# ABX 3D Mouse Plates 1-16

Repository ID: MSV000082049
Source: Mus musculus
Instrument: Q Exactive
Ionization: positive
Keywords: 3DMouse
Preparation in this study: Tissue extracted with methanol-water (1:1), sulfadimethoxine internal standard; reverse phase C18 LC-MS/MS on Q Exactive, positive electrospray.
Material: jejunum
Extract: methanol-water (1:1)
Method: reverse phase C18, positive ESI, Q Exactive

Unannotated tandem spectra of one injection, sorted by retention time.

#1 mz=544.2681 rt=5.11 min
86.0964 4
140.9820 2
347.0147 3
544.2684 100

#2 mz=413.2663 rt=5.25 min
81.0700 9
89.0734 6
93.0699 8
95.0856 13
107.0854 6
119.0855 8
131.0847 5
133.1010 7
135.1175 7
145.1011 9
185.1315 8
238.1350 8
255.2107 8
395.2961 7
413.2627 100

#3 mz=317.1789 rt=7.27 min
56.9653 4
81.0702 4
91.0545 4
105.0697 4
131.0859 6
145.1015 3
155.0704 3
285.2215 5
303.2357 3
317.1788 100

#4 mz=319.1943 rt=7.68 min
56.9652 14
87.9359 2
146.8815 3
319.1943 100

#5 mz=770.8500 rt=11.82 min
90.9767 54
158.9641 53
226.9517 100
362.9265 17
430.9136 5

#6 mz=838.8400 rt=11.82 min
90.9768 38
158.9642 56
226.9306 5
226.9519 100
362.9272 19
406.9054 3
430.9151 14
450.8995 3
643.4247 3
824.5868 4

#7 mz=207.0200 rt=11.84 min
115.9641 100
116.9719 6
133.9747 35
156.9906 4
165.1134 3
165.9912 6
184.0017 10
